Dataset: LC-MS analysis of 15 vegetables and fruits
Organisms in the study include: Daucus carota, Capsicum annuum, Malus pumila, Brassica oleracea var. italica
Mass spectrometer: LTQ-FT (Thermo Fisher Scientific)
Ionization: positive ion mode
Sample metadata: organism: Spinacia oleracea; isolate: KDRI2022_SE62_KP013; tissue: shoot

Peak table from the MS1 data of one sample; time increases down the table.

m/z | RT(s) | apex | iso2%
1279.590 | 3300 | 6.3e4 | -
1119.526 | 3300 | 3.9e4 | -
431.154 | 3300 | 3.5e4 | -
317.123 | 3300 | 3.4e4 | -
593.210 | 3300 | 3.2e4 | -
373.139 | 3300 | 2.8e4 | -
483.272 | 3300 | 2.0e4 | -
691.363 | 3304 | 9.7e4 | -
998.593 | 3304 | 8.0e4 | -
739.292 | 3304 | 4.4e4 | -
189.076 | 3304 | 3.4e4 | -
847.051 | 3304 | 2.4e4 | -
839.156 | 3304 | 1.9e4 | -
1310.626 | 3304 | 1.8e4 | -
805.333 | 3308 | 1.0e5 | -
1456.665 | 3308 | 5.6e4 | -
747.289 | 3308 | 2.0e4 | -
1437.613 | 3308 | 2.0e4 | -
824.350 | 3308 | 1.9e4 | -
472.351 | 3308 | 1.8e4 | -
776.386 | 3310 | 1.7e5 | -
487.342 | 3310 | 1.1e5 | -
663.372 | 3310 | 9.8e4 | -
943.489 | 3310 | 5.9e4 | -
1100.479 | 3310 | 5.6e4 | -
693.323 | 3310 | 3.6e4 | -
537.208 | 3310 | 3.5e4 | -
659.272 | 3310 | 3.3e4 | -
775.350 | 3310 | 2.1e4 | -
1275.564 | 3310 | 2.0e4 | -
1018.452 | 3313 | 4.2e4 | -
1012.463 | 3313 | 3.0e4 | -
842.369 | 3313 | 2.9e4 | -
942.471 | 3313 | 2.6e4 | -
490.197 | 3313 | 2.3e4 | -
841.134 | 3313 | 1.5e4 | -
779.417 | 3317 | 2.3e4 | -
624.219 | 3319 | 1.3e5 | -
1120.567 | 3319 | 8.8e4 | -
1103.528 | 3319 | 8.0e4 | -
971.485 | 3319 | 6.4e4 | -
1121.555 | 3319 | 4.9e4 | -
696.394 | 3319 | 3.0e4 | -
758.378 | 3321 | 6.9e4 | -
797.393 | 3321 | 4.0e4 | -
988.515 | 3321 | 3.1e4 | -
843.091 | 3321 | 2.9e4 | -
857.382 | 3321 | 2.8e4 | -
986.470 | 3321 | 1.7e4 | -
638.356 | 3324 | 5.5e4 | -
1143.535 | 3324 | 2.7e4 | -
985.423 | 3324 | 1.7e4 | -
809.397 | 3326 | 8.6e4 | -
955.453 | 3326 | 6.0e4 | -
1305.583 | 3326 | 3.4e4 | -
791.384 | 3326 | 2.5e4 | -
1306.564 | 3326 | 2.3e4 | -
1092.562 | 3329 | 5.6e4 | -
973.493 | 3329 | 1.6e4 | -
473.363 | 3332 | 1.5e5 | -
437.341 | 3332 | 1.1e5 | -
781.436 | 3332 | 1.0e5 | -
913.480 | 3332 | 8.4e4 | -
1075.536 | 3332 | 4.7e4 | -
496.378 | 3332 | 3.6e4 | -
409.347 | 3332 | 3.4e4 | -
613.373 | 3336 | 1.1e5 | -
893.343 | 3336 | 1.1e5 | -
828.438 | 3336 | 8.7e4 | -
411.326 | 3336 | 8.5e4 | -
837.464 | 3336 | 6.2e4 | -
693.785 | 3336 | 5.7e4 | -
821.359 | 3336 | 3.7e4 | -
501.144 | 3336 | 3.5e4 | -
576.340 | 3336 | 2.9e4 | -
610.570 | 3336 | 2.8e4 | -
1308.095 | 3336 | 2.8e4 | -
1016.517 | 3336 | 2.2e4 | -
603.388 | 3336 | 2.0e4 | -
1101.510 | 3336 | 1.5e4 | -
1175.551 | 3338 | 1.9e5 | 29
1013.497 | 3338 | 1.8e5 | -
1324.619 | 3338 | 1.7e5 | 35
497.186 | 3338 | 1.1e5 | -
567.368 | 3338 | 8.5e4 | -
1119.524 | 3338 | 7.2e4 | -
633.360 | 3338 | 7.0e4 | -
987.479 | 3338 | 6.6e4 | -
958.475 | 3338 | 6.3e4 | -
614.374 | 3338 | 5.5e4 | -
812.415 | 3338 | 5.3e4 | -
999.500 | 3338 | 4.7e4 | -
701.773 | 3338 | 4.6e4 | -
1357.740 | 3338 | 4.3e4 | -
789.403 | 3338 | 4.0e4 | -
962.248 | 3338 | 3.9e4 | -
844.372 | 3338 | 3.6e4 | -
616.355 | 3338 | 3.5e4 | -
691.404 | 3338 | 3.2e4 | -
1334.550 | 3338 | 2.7e4 | -
413.341 | 3338 | 2.7e4 | -
490.226 | 3338 | 2.6e4 | -
673.774 | 3338 | 2.5e4 | -
1345.572 | 3338 | 2.0e4 | -
514.212 | 3338 | 1.9e4 | -
499.364 | 3338 | 1.7e4 | -
395.330 | 3338 | 1.4e4 | -
806.332 | 3342 | 5.3e4 | -
821.365 | 3342 | 3.9e4 | -
865.327 | 3342 | 3.8e4 | -
695.296 | 3342 | 2.5e4 | -
659.281 | 3342 | 1.7e4 | -
866.428 | 3342 | 1.5e4 | -
643.277 | 3346 | 1.5e5 | 10
538.218 | 3346 | 1.1e5 | -
676.595 | 3346 | 1.7e4 | -
438.234 | 3349 | 4.4e4 | -
983.423 | 3349 | 2.4e4 | -
842.471 | 3349 | 1.5e4 | -
329.065 | 3353 | 1.8e5 | -
464.284 | 3353 | 4.7e4 | -
505.002 | 3353 | 2.6e4 | -
955.472 | 3353 | 2.0e4 | -
459.163 | 3353 | 1.9e4 | -
314.138 | 3361 | 1.4e5 | -
533.130 | 3361 | 1.1e5 | -
912.416 | 3361 | 4.4e4 | -
674.901 | 3361 | 2.2e4 | -
374.160 | 3364 | 1.1e5 | -
967.428 | 3364 | 5.1e4 | -
839.165 | 3364 | 2.9e4 | -
469.331 | 3367 | 1.5e5 | -
1235.070 | 3367 | 6.6e4 | -
831.372 | 3367 | 6.2e4 | -
697.162 | 3367 | 6.1e4 | -
535.323 | 3367 | 3.9e4 | -
534.867 | 3367 | 3.8e4 | -
535.432 | 3367 | 2.8e4 | -
676.601 | 3367 | 2.7e4 | -
534.811 | 3367 | 2.5e4 | -
805.369 | 3370 | 1.6e5 | -
614.737 | 3370 | 1.1e5 | -
701.353 | 3370 | 1.0e5 | -
748.641 | 3370 | 8.7e4 | -
671.962 | 3370 | 7.0e4 | -
610.563 | 3370 | 4.6e4 | -
1235.548 | 3370 | 4.4e4 | -
534.922 | 3370 | 4.4e4 | -
560.316 | 3370 | 3.6e4 | -
676.588 | 3370 | 3.4e4 | -
750.985 | 3370 | 3.2e4 | -
107.024 | 3370 | 3.2e4 | -
847.061 | 3370 | 3.0e4 | -
535.350 | 3370 | 3.0e4 | -
824.216 | 3370 | 2.8e4 | -
535.405 | 3370 | 2.5e4 | -
534.785 | 3370 | 2.1e4 | -
849.381 | 3372 | 1.8e5 | -
673.219 | 3372 | 1.5e5 | -
677.018 | 3372 | 1.2e5 | -
675.748 | 3372 | 1.2e5 | -
750.203 | 3372 | 1.0e5 | -
729.348 | 3372 | 9.4e4 | -
674.481 | 3372 | 8.6e4 | -
985.430 | 3372 | 8.1e4 | -
962.243 | 3372 | 7.3e4 | -
964.821 | 3372 | 6.4e4 | -
703.367 | 3372 | 6.3e4 | -
967.411 | 3372 | 6.2e4 | -
615.790 | 3372 | 4.7e4 | -
736.399 | 3372 | 4.0e4 | -
846.069 | 3372 | 3.5e4 | -
534.894 | 3372 | 3.2e4 | -
672.393 | 3372 | 3.2e4 | -
536.001 | 3372 | 3.1e4 | -
827.365 | 3372 | 2.8e4 | -
534.839 | 3372 | 2.4e4 | -
673.654 | 3372 | 2.1e4 | -
777.368 | 3375 | 1.3e5 | -
470.334 | 3375 | 5.7e4 | -
441.337 | 3375 | 5.5e4 | -
1023.378 | 3375 | 4.4e4 | -
670.707 | 3375 | 3.7e4 | -
535.460 | 3375 | 2.4e4 | -
702.356 | 3378 | 4.0e4 | -
882.411 | 3378 | 3.8e4 | -
423.325 | 3381 | 5.1e4 | -
840.385 | 3385 | 1.6e5 | -
717.336 | 3385 | 2.4e4 | -
793.368 | 3388 | 1.2e5 | -
821.323 | 3388 | 4.8e4 | -
822.341 | 3388 | 2.8e4 | -
804.314 | 3388 | 1.7e4 | -
1160.510 | 3391 | 1.0e5 | -
649.287 | 3391 | 1.9e4 | -
955.471 | 3394 | 2.9e4 | -
1120.600 | 3394 | 2.7e4 | -
1277.582 | 3396 | 1.6e5 | -
812.405 | 3396 | 1.1e5 | -
1145.543 | 3396 | 1.1e5 | -
